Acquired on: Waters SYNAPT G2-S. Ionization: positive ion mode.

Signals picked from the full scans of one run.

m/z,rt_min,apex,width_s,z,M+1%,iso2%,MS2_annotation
336.696,1.25,2.9e3,21,-,-,-,
142.098,1.25,2.7e3,17,-,-,-,
167.081,1.25,2.3e3,17,-,-,-,
151.062,1.33,3.2e4,17,-,-,-,
136.040,1.33,2.2e4,17,1,16,-,
125.024,1.33,7.1e3,17,-,-,-,
195.111,1.33,5.1e3,17,-,-,-,
144.066,1.33,3.2e3,20,-,-,-,
260.197,1.33,2.5e3,28,-,-,-,
234.965,1.33,2.4e3,52,-,-,-,
313.083,1.33,2.4e3,25,-,-,-,
114.066,1.38,1.9e5,20,1,4,-,
153.066,1.38,1.7e5,17,1,7,-,
173.079,1.38,9.7e4,17,1,7,15,
258.174,1.38,2.8e4,13,-,-,-,
343.063,1.38,2.0e4,17,-,-,-,
379.085,1.38,8.3e3,20,1,17,-,
174.124,1.38,7.4e3,25,-,-,-,
283.080,1.38,7.1e3,24,-,-,-,
357.104,1.38,6.7e3,17,1,18,-,
170.021,1.38,4.3e3,17,1,16,-,
300.052,1.38,3.3e3,13,-,-,-,
299.054,1.38,2.8e3,17,-,-,-,
167.031,1.38,2.3e3,25,-,-,-,
261.098,1.46,6.3e4,20,1,14,-,
182.067,1.46,4.3e4,15,-,-,-,
203.082,1.46,3.3e4,15,1,13,-,
166.050,1.46,1.6e4,15,-,-,-,
221.092,1.46,1.6e4,15,-,-,-,
276.144,1.46,1.5e4,15,1,14,-,
184.060,1.46,9.5e3,12,-,-,-,
239.101,1.46,9.0e3,15,-,-,-,
157.076,1.46,7.2e3,12,-,-,-,
243.085,1.46,7.1e3,25,-,-,-,
158.060,1.46,6.3e3,15,-,-,-,
407.115,1.46,5.0e3,24,-,-,-,
136.049,1.46,4.8e3,20,-,-,-,
251.137,1.46,3.8e3,12,-,-,-,
139.004,1.46,3.5e3,20,-,-,-,
186.056,1.46,2.7e3,12,-,-,-,
154.050,1.52,9.8e4,25,1,9,-,
218.139,1.52,1.2e4,12,-,-,-,
288.202,1.52,5.5e3,55,-,-,-,
279.095,1.52,3.7e3,20,-,-,-,
210.075,1.52,3.5e3,20,-,-,-,
240.087,1.52,2.4e3,17,-,-,-,
142.065,1.52,2.1e3,12,-,-,-,
295.087,1.52,2.1e3,28,-,-,-,
183.051,1.58,1.0e5,12,-,-,-,
187.058,1.58,2.3e4,12,-,-,-,
260.149,1.58,2.1e4,17,-,-,-,
371.237,1.58,6.4e3,21,-,-,-,
244.061,1.58,4.5e3,12,-,-,-,
389.251,1.58,4.5e3,17,-,-,-,
222.075,1.58,4.0e3,51,-,-,-,
201.073,1.58,3.4e3,20,-,-,-,
262.165,1.66,7.1e4,21,-,-,-,
120.081,1.66,4.5e4,21,-,-,-,
150.092,1.66,9.8e3,17,-,-,-,
249.084,1.66,8.8e3,17,-,-,-,
227.103,1.66,8.2e3,30,-,-,-,
213.087,1.66,4.1e3,34,-,-,-,
164.071,1.66,2.9e3,12,-,-,-,
231.084,1.72,7.4e5,12,-,-,-,
167.057,1.72,5.0e5,14,-,-,-,C6H7N4O2+
290.160,1.72,3.1e5,17,-,-,-,
130.050,1.72,3.3e4,17,-,-,-,
247.108,1.72,2.6e4,21,-,-,-,
424.739,1.72,1.4e4,22,2,69,-,
152.058,1.72,1.2e4,24,-,-,-,
199.108,1.72,7.8e3,29,-,-,-,
195.111,1.72,7.5e3,30,-,-,-,
288.144,1.72,6.6e3,14,-,-,-,
236.091,1.72,6.4e3,33,-,-,-,
206.081,1.72,5.4e3,47,-,-,-,
209.092,1.72,3.9e3,17,-,-,-,
180.088,1.81,1.7e5,17,-,-,-,C7H10N5O+
218.042,1.81,2.2e4,22,-,-,-,
182.080,1.81,1.7e4,21,-,-,-,
136.062,1.81,1.4e4,33,-,-,-,
171.064,1.81,1.4e4,33,-,-,-,
390.626,1.81,1.1e4,21,-,-,-,
206.044,1.81,1.1e4,24,-,-,-,
129.102,1.81,8.6e3,30,-,-,-,
281.149,1.81,6.9e3,25,-,-,-,
254.101,1.81,6.6e3,30,-,-,-,
129.055,1.81,6.5e3,25,-,-,-,
375.222,1.81,6.3e3,26,-,-,-,
184.097,1.81,6.1e3,30,-,-,-,
116.071,1.81,5.7e3,30,-,-,-,
208.097,1.81,5.1e3,42,-,-,-,
138.092,1.81,4.8e3,30,-,-,-,
224.091,1.81,4.1e3,34,-,-,-,
212.091,1.81,3.2e3,35,-,-,-,
150.055,1.87,1.8e5,25,-,-,-,
121.029,1.87,9.8e4,25,-,-,-,
201.123,1.87,2.9e4,18,-,-,-,
192.102,1.87,1.3e4,18,-,-,-,
274.165,1.87,1.1e4,18,-,-,-,
215.139,1.87,9.4e3,26,-,-,-,
194.118,1.87,7.7e3,21,-,-,-,
187.108,1.87,7.3e3,35,-,-,-,
229.118,1.87,6.6e3,25,-,-,-,
187.144,1.87,4.6e3,25,-,-,-,
180.102,1.87,4.4e3,30,-,-,-,
224.128,1.87,3.7e3,16,-,-,-,
225.123,1.87,3.5e3,52,-,-,-,
178.086,1.87,3.4e3,30,-,-,-,
199.180,1.87,3.1e3,34,-,-,-,
188.071,1.96,1.0e6,21,-,-,-,C11H10NO2+
146.060,1.96,4.9e5,21,-,-,-,C9H8NO+
181.072,1.96,2.6e5,16,-,-,-,
118.066,1.96,1.6e5,21,-,-,-,
151.039,1.96,6.4e4,13,-,-,-,
205.097,1.96,5.4e4,21,-,-,-,
245.099,1.96,1.7e4,18,-,-,-,
235.108,1.96,1.6e4,13,-,-,-,
160.076,1.96,1.5e4,30,-,-,-,
132.102,1.96,1.4e4,21,-,-,-,
238.107,1.96,8.7e3,21,-,-,-,
253.117,1.96,8.4e3,35,-,-,-,
196.096,1.96,7.8e3,21,-,-,-,
314.160,1.96,7.7e3,25,-,-,-,
712.360,1.96,7.5e3,30,-,-,-,
123.044,1.96,7.3e3,13,-,-,-,
255.084,1.96,6.8e3,26,-,-,-,
252.085,1.96,6.2e3,25,-,-,-,
344.207,1.96,5.3e3,33,-,-,-,
399.125,1.96,5.2e3,39,-,-,-,
210.112,1.96,5.2e3,26,-,-,-,
460.249,1.96,5.0e3,25,-,-,-,
234.076,1.96,3.7e3,30,-,-,-,
249.124,1.96,3.4e3,18,-,-,-,
223.107,1.96,3.3e3,42,-,-,-,
194.081,1.96,3.0e3,44,-,-,-,
211.108,1.96,2.7e3,47,-,-,-,
430.266,1.96,2.4e3,39,-,-,-,
319.136,2.02,2.0e5,30,-,-,-,
166.086,2.02,2.5e4,18,-,-,-,
162.055,2.02,9.1e3,30,-,-,-,
232.097,2.02,5.3e3,18,-,-,-,
195.077,2.02,4.5e3,33,-,-,-,
190.086,2.02,4.5e3,42,-,-,-,
227.176,2.02,3.6e3,16,-,-,-,
262.107,2.02,3.4e3,47,-,-,-,
195.065,2.08,8.9e3,34,-,-,-,
395.094,2.16,3.8e4,17,-,-,-,
197.128,2.16,3.7e4,17,-,-,-,
119.050,2.16,2.1e4,21,-,-,-,
137.060,2.16,1.6e4,30,-,-,-,
127.039,2.16,1.3e4,21,-,-,-,
192.065,2.16,8.0e3,46,-,-,-,
173.129,2.16,7.9e3,46,-,-,-,
263.139,2.16,7.5e3,16,-,-,-,
225.073,2.16,6.8e3,39,-,-,-,
163.075,2.16,2.6e3,35,-,-,-,
161.096,2.16,2.1e3,59,-,-,-,
130.050,2.23,1.1e6,12,-,-,-,
265.117,2.23,6.9e5,12,-,-,-,C13H16N2O4 [M+H]+
248.091,2.23,1.9e5,12,-,-,-,C13H14NO4+
136.076,2.23,1.4e5,12,-,-,-,
129.066,2.23,1.4e5,17,-,-,-,
247.107,2.23,1.1e5,17,-,-,-,
147.077,2.23,7.8e4,12,-,-,-,
219.113,2.23,3.4e4,17,-,-,-,
243.134,2.23,3.0e4,12,-,-,-,
134.060,2.23,1.6e4,34,-,-,-,
102.055,2.23,1.5e4,17,-,-,-,
118.066,2.31,1.9e5,17,-,-,-,
177.055,2.31,9.4e4,17,1,10,-,
105.034,2.31,5.6e4,26,-,-,-,
145.029,2.31,4.7e4,17,-,-,-,
220.097,2.31,2.8e4,12,-,-,-,
241.104,2.31,1.5e4,39,-,-,-,
293.100,2.31,1.5e4,34,-,-,-,
289.105,2.31,1.5e4,14,-,-,-,
123.044,2.31,1.3e4,17,-,-,-,
149.060,2.31,9.3e3,26,-,-,-,
397.109,2.31,5.1e3,30,-,-,-,
709.787,2.31,3.7e3,30,-,-,-,
710.358,2.31,2.8e3,30,-,-,-,
506.132,2.37,6.9e6,26,-,-,-,
508.129,2.37,3.2e6,26,-,-,-,
147.044,2.37,7.3e4,23,-,-,-,
130.066,2.37,3.0e4,26,-,-,-,
225.110,2.37,1.8e4,26,-,-,-,
181.097,2.37,6.2e3,35,-,-,-,
105.070,2.37,5.3e3,30,-,-,-,
283.116,2.46,9.1e4,25,-,-,-,
121.029,2.46,1.3e4,34,-,-,-,
391.099,2.46,1.0e4,13,-,-,-,
237.073,2.46,9.7e3,21,-,-,-,
309.131,2.46,6.6e3,30,-,-,-,
709.932,2.46,4.0e3,30,-,-,-,
442.196,2.46,2.6e3,21,-,-,-,
146.060,2.52,7.0e4,21,-,-,-,C9H8NO+
239.089,2.52,6.0e4,17,-,-,-,
263.089,2.52,1.1e4,30,-,-,-,
107.049,2.52,8.2e3,30,-,-,-,
269.135,2.52,6.0e3,25,-,-,-,
